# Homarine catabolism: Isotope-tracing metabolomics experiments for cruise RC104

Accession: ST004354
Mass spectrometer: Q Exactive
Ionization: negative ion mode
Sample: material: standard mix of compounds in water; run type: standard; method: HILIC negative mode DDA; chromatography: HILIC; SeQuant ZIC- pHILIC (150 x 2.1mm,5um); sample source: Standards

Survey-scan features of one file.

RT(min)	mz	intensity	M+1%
9.91	170.8324	2.4e4	-
9.91	121.0283	2.4e4	-
9.91	258.0561	2.3e4	-
9.91	221.0390	2.2e4	-
9.91	61.0139	2.0e4	-
9.91	168.8353	1.6e4	-
9.91	212.3613	1.6e4	-
9.93	181.0461	7.0e4	20
9.93	136.8621	6.1e4	-
9.93	211.2803	4.4e4	-
9.93	98.9655	3.7e4	-
9.93	160.9020	1.5e4	-
9.96	256.0591	5.8e4	-
9.96	87.0187	1.8e4	-
9.96	61.0027	1.7e4	-
9.96	171.0192	1.3e4	-
9.96	257.0479	1.3e4	-
9.96	128.0342	1.3e4	-
9.98	125.8979	1.9e4	-
9.98	202.9717	1.4e4	-
9.98	158.0713	1.1e4	-
10.00	123.9009	4.9e4	-
10.00	125.8991	2.3e4	-
10.00	423.1620	2.3e4	-
10.00	136.8607	1.9e4	-
10.00	61.0263	1.2e4	-
10.03	159.0666	4.2e4	-
10.03	78.9176	1.6e4	-
10.03	211.0621	1.6e4	-
10.03	174.0664	1.2e4	-
10.03	117.9275	1.1e4	-
10.05	135.0665	2.0e4	-
10.05	200.9531	1.3e4	-
10.05	119.0339	1.3e4	-
10.05	61.0051	1.2e4	-
10.07	137.0345	2.9e4	-
10.07	230.9669	1.6e4	-
10.07	112.9980	1.2e4	-
10.09	141.0003	6.1e4	-
10.09	211.2799	4.3e4	-
10.09	121.0282	3.1e4	-
10.09	114.9005	2.8e4	-
10.09	146.0542	1.5e4	-
10.11	304.1036	5.5e4	-
10.11	134.0461	1.7e4	-
10.11	184.0066	1.2e4	-
10.14	486.1574	4.3e4	-
10.14	322.1142	2.7e4	-
10.14	477.0664	1.8e4	-
10.14	212.1227	1.8e4	-
10.18	186.9941	2.5e4	-
10.18	159.8859	1.7e4	-
10.18	284.0750	1.4e4	-
10.18	84.0442	1.3e4	-
10.18	76.0027	1.1e4	-
10.21	95.0238	6.4e4	-
10.21	148.1121	5.0e4	-
10.21	146.0713	5.0e4	-
10.21	190.0726	2.8e4	-
10.21	210.0778	2.8e4	-
10.21	135.0553	2.5e4	-
10.21	161.0459	2.2e4	-
10.21	119.0239	2.0e4	-
10.21	199.1696	1.5e4	-
10.21	144.9808	1.5e4	-
10.21	142.0399	1.4e4	-
10.23	157.0510	7.0e4	-
10.23	97.0394	5.7e4	-
10.23	93.0081	5.4e4	-
10.23	98.0235	5.4e4	-
10.23	65.9972	5.1e4	-
10.23	162.0663	4.6e4	-
10.23	96.0554	4.4e4	-
10.23	212.0182	4.3e4	-
10.23	129.0032	4.1e4	-
10.23	108.0554	3.6e4	-
10.23	175.9991	3.5e4	-
10.23	146.0350	3.1e4	-
10.23	96.0078	2.8e4	-
10.23	84.0190	2.5e4	-
10.23	173.0460	2.4e4	-
10.23	200.0934	2.3e4	-
10.23	164.0456	2.3e4	-
10.23	216.0884	2.2e4	-
10.23	133.0589	2.1e4	-
10.23	76.9867	2.1e4	-
10.23	115.0501	2.0e4	-
10.23	202.0727	2.0e4	-
10.23	270.0655	1.6e4	-
10.23	100.0027	1.6e4	-
10.23	191.0932	1.5e4	-
10.23	114.0548	1.2e4	-
10.23	125.0708	1.1e4	-
10.23	123.0301	1.1e4	-
10.25	171.0191	1.5e4	-
10.27	212.1312	4.6e4	-
10.27	61.0361	3.5e4	-
10.27	71.0125	2.6e4	-
10.27	61.9839	1.6e4	-
10.27	92.0322	1.5e4	-
10.27	155.0163	1.5e4	-
10.30	193.9971	7.1e4	-
10.30	233.9901	2.6e4	-
10.30	251.9883	2.6e4	-
10.30	176.0821	1.7e4	-
10.30	205.0727	1.3e4	-
10.31	275.0623	4.9e4	-
10.31	173.0824	3.3e4	-
10.31	160.0507	3.2e4	-
10.31	275.0747	2.9e4	-
10.31	119.0239	2.6e4	-
10.31	89.0132	2.2e4	-
10.31	185.0825	1.9e4	-
10.31	110.0235	1.9e4	-
10.31	291.9809	1.8e4	-
10.31	156.0557	1.7e4	-
10.31	95.0602	1.7e4	-
10.31	188.0570	1.6e4	-
10.31	61.0364	1.6e4	-
10.31	157.0108	1.3e4	-
10.31	117.0446	1.2e4	-
10.33	175.0617	7.0e4	-
10.33	124.0505	6.8e4	-
10.33	107.0238	6.7e4	-
10.33	159.0667	6.4e4	-
10.33	86.0234	6.4e4	-
10.33	147.0665	6.2e4	-
10.33	186.0777	5.5e4	-
10.33	121.0395	5.4e4	-
10.33	111.0188	5.1e4	-
10.33	144.0557	4.9e4	-
10.33	108.0191	4.8e4	-
10.33	90.0085	4.7e4	-
10.33	177.0774	4.6e4	-
10.33	149.0459	4.3e4	-
10.33	187.0618	4.2e4	-
10.33	125.0345	4.1e4	-
10.33	198.0780	3.6e4	-
10.33	189.0774	3.4e4	-
10.33	202.0728	3.4e4	-
10.33	172.0620	3.3e4	-
10.33	137.0345	3.1e4	-
10.33	166.0613	3.0e4	-
10.33	228.0884	2.7e4	-
10.33	161.0823	2.6e4	-
10.33	127.0502	2.5e4	-
10.33	119.0603	2.4e4	-
10.33	152.0456	2.4e4	-
10.33	158.0462	2.3e4	-
10.33	184.0621	2.2e4	-
10.33	201.0775	2.2e4	-
10.33	174.0776	2.1e4	-
10.33	117.0194	2.1e4	-
10.33	216.0760	1.9e4	-
10.33	174.0664	1.9e4	-
10.33	183.0669	1.9e4	-
10.33	120.0192	1.8e4	-
10.33	203.0931	1.7e4	-
10.33	212.3612	1.4e4	-
10.33	151.0503	1.3e4	-
10.33	158.0715	1.3e4	-
10.33	162.0776	1.3e4	-
10.36	138.0662	5.5e4	-
10.36	94.9917	4.1e4	-
10.36	161.0459	3.0e4	-
10.36	113.0344	2.9e4	-
10.36	134.0712	2.8e4	-
10.36	123.0188	2.2e4	-
10.36	150.0299	2.1e4	-
10.36	98.0347	1.9e4	-
10.36	139.0502	1.8e4	-
10.36	140.0454	1.8e4	-
10.36	148.0618	1.7e4	-
10.36	61.0103	1.6e4	-
10.36	94.0034	1.5e4	-
10.36	67.0288	1.3e4	-
10.36	141.0296	1.3e4	-
10.36	178.0613	1.3e4	-
10.38	107.9329	2.0e4	-
10.38	235.9533	1.6e4	-
10.38	194.9052	1.2e4	-
10.40	164.0819	2.4e4	-
10.40	108.0384	2.3e4	-
10.40	176.8165	1.9e4	-
10.40	184.0066	1.8e4	-
10.40	61.9902	1.5e4	-
10.40	154.9464	1.5e4	-
10.40	338.8958	1.4e4	-
10.40	62.9841	1.3e4	-
10.40	164.9385	1.2e4	-
10.42	264.9278	1.3e4	-
10.45	212.0264	2.0e4	-
10.45	212.1241	1.6e4	-
10.45	166.9565	1.1e4	-
10.45	137.0458	1.1e4	-
10.45	114.9849	1.1e4	-
10.46	96.9761	6.5e4	-
10.46	121.0283	3.6e4	-
10.48	175.0090	3.0e4	-
10.48	116.0242	2.9e4	-
10.48	133.0396	2.8e4	-
10.48	225.0888	1.7e4	-
10.48	232.9644	1.4e4	-
10.48	129.0546	1.2e4	-
10.50	211.9133	1.9e4	-
10.50	214.9892	1.8e4	-
10.52	77.0054	1.6e4	-
10.54	130.0498	1.6e4	-
10.54	240.9459	1.5e4	-
10.57	211.2801	4.5e4	-
10.57	189.0071	1.7e4	-
10.57	157.0109	1.4e4	-
10.57	157.0002	1.2e4	-
10.61	141.0002	6.4e4	-
10.61	94.9629	2.4e4	-
10.61	257.9472	1.8e4	-
10.61	115.0025	1.6e4	-
10.61	92.9277	1.5e4	-
10.63	121.0283	3.6e4	-
10.63	61.0105	1.3e4	-
10.63	210.0778	1.1e4	-
10.66	95.0602	1.5e4	-
10.66	243.0206	1.5e4	-
10.67	216.0184	2.4e4	-
10.67	258.0319	2.3e4	-
10.67	216.0757	1.2e4	-
10.70	96.9761	5.8e4	-
10.70	200.0409	5.1e4	-
10.70	221.0513	5.1e4	-
10.70	116.0705	5.0e4	-
10.70	61.9980	3.1e4	-
10.70	237.0290	2.2e4	-
10.70	243.0333	1.9e4	-
10.70	199.1697	1.6e4	-
10.70	61.9840	1.6e4	-
10.70	277.0089	1.5e4	-
10.70	274.0093	1.2e4	-
10.70	98.0346	1.2e4	-
10.71	182.0427	3.6e4	-
10.71	211.9112	2.5e4	-
10.71	203.0530	2.4e4	-
10.71	240.0337	2.2e4	-
10.74	283.0135	1.5e4	-
10.74	161.0459	1.5e4	-
10.75	366.0219	1.7e4	-
10.75	200.0934	1.2e4	-
10.78	384.0199	2.9e4	-
10.78	61.9921	1.2e4	-
10.78	322.1142	1.1e4	-
10.80	212.1325	3.5e4	-
10.80	171.5156	2.8e4	-
10.80	270.0655	1.5e4	-
10.80	138.0298	1.4e4	-
10.80	171.0193	1.3e4	-
10.80	100.9448	1.2e4	-
10.82	212.0182	4.0e4	-
10.82	104.0241	1.4e4	-
10.82	112.0391	1.3e4	-
10.82	84.0441	1.2e4	-
10.84	141.0003	6.4e4	-
10.84	165.0184	4.1e4	-
10.84	345.0372	1.2e4	-
10.87	204.0882	1.2e4	-
10.87	166.0613	1.2e4	-
10.89	211.2804	4.5e4	-
10.89	279.0948	3.8e4	-
10.89	114.9851	1.4e4	-
10.91	89.0132	1.9e4	-
10.91	122.0235	1.8e4	-
10.91	241.9229	1.5e4	-
10.93	66.0084	3.8e4	-
10.95	337.0854	1.9e4	-
10.97	338.8957	1.7e4	-
10.97	157.9969	1.4e4	-
10.99	96.9761	6.3e4	-
10.99	61.9979	3.0e4	-
11.01	238.9482	5.2e4	28
11.01	198.9554	5.1e4	-
11.01	121.0283	3.4e4	-
11.01	200.9531	2.3e4	-
11.01	168.0769	1.4e4	-
11.04	155.9994	3.6e4	-
11.04	216.0884	2.2e4	-
11.04	258.9440	2.2e4	-
11.04	94.0034	1.8e4	-
11.04	183.0669	1.6e4	-
11.04	117.0193	1.6e4	-
11.04	212.0255	1.6e4	-
11.04	262.9014	1.4e4	-
11.04	191.0568	1.3e4	-
11.04	188.0569	1.2e4	-
11.04	115.0136	1.1e4	-
11.06	190.9179	2.4e4	-
11.06	177.0774	2.2e4	-
11.06	203.9283	1.7e4	-
11.06	193.9723	1.6e4	-
11.06	134.8642	1.1e4	-
11.06	150.0299	1.1e4	-
11.08	253.9023	1.8e4	-
11.08	300.9238	1.6e4	-
11.08	275.8910	1.3e4	-
11.08	184.0621	1.3e4	-
11.10	163.0617	5.0e4	-
11.10	356.8939	2.2e4	-
11.10	94.0285	2.1e4	-
11.10	107.0367	1.8e4	-
11.10	160.0619	1.8e4	-
11.10	132.0192	1.7e4	-
11.10	120.0191	1.6e4	-
11.10	295.8872	1.5e4	-
11.10	138.0297	1.3e4	-
11.10	200.0934	1.3e4	-
11.10	225.0888	1.2e4	-
11.10	158.0715	1.2e4	-
11.12	159.0667	4.9e4	-
11.12	214.9331	4.6e4	-
11.12	208.9492	3.8e4	-
11.12	187.0617	2.2e4	-
11.12	257.9471	2.1e4	-
11.12	314.8808	1.8e4	-
11.12	166.0613	1.6e4	-
11.12	164.0456	1.6e4	-
11.12	232.9643	1.3e4	-
11.12	109.0758	1.2e4	-
11.12	267.9026	1.1e4	-
11.12	104.0241	1.1e4	-
11.14	174.9735	2.9e4	-
11.14	288.9578	1.6e4	-
11.14	248.9650	1.2e4	-
11.16	192.9718	6.1e4	-
11.16	256.9464	4.9e4	-
11.16	221.1541	2.1e4	-
11.16	200.9363	1.4e4	-
11.16	206.9366	1.2e4	-
11.16	96.9588	1.2e4	-
11.16	263.9118	1.2e4	-
11.16	289.9586	1.1e4	-
11.16	274.9445	1.1e4	-
11.18	240.9458	2.2e4	-
11.18	288.8979	1.3e4	-
11.18	316.8937	1.2e4	-
11.21	191.9748	4.9e4	16
11.21	265.9099	1.3e4	-
11.21	114.9850	1.2e4	-
11.23	94.9917	5.1e4	-
11.23	173.9767	2.9e4	-
11.23	274.9091	2.8e4	-
11.23	298.9032	2.1e4	-
11.23	340.9161	1.6e4	-
11.23	290.9222	1.3e4	-
11.25	140.9575	3.3e4	-
11.25	322.9182	2.3e4	-
11.25	212.1227	1.4e4	-
11.25	92.9277	1.3e4	-
11.25	157.0107	1.1e4	-
11.27	280.9286	3.6e4	-
11.27	138.9518	2.9e4	-
11.27	160.9019	1.8e4	-
11.29	171.9319	5.2e4	-
11.29	257.0334	2.4e4	-
11.29	140.4613	1.8e4	-
11.29	130.0862	1.4e4	-
11.29	244.9251	1.2e4	-
11.29	61.0136	1.2e4	-
11.31	79.9560	5.4e4	-
11.31	255.9657	1.9e4	-
11.31	171.1382	1.3e4	-
11.33	134.9595	4.0e4	-
11.33	152.9703	3.0e4	-
11.33	297.9786	1.9e4	-
11.33	61.0255	1.8e4	-
11.33	261.9703	1.6e4	-
11.33	115.0056	1.2e4	-
11.35	165.0184	5.2e4	-
11.35	129.9585	2.7e4	-
11.35	239.9880	2.4e4	-
11.35	125.0054	1.9e4	-
11.35	134.0461	1.7e4	-
11.35	181.9971	1.6e4	-
11.35	154.9464	1.6e4	-
11.35	161.0823	1.4e4	-
11.35	197.9749	1.2e4	-
11.35	117.0193	1.2e4	-
11.38	221.9773	3.0e4	-
11.38	150.9371	1.9e4	-
11.38	221.9898	1.6e4	-
11.38	212.1232	1.4e4	-
11.40	131.0351	5.2e4	-
11.40	90.0084	2.9e4	-
11.40	121.0032	2.0e4	-
11.40	78.9176	1.9e4	-
11.40	212.0256	1.9e4	-
11.40	151.0502	1.5e4	-
11.40	123.0188	1.2e4	-
11.42	228.0806	7.0e4	-
11.42	208.9845	1.3e4	-
11.42	211.9132	1.2e4	-
11.42	132.0192	1.2e4	-
11.44	121.0282	4.1e4	-
11.44	187.0617	2.6e4	-
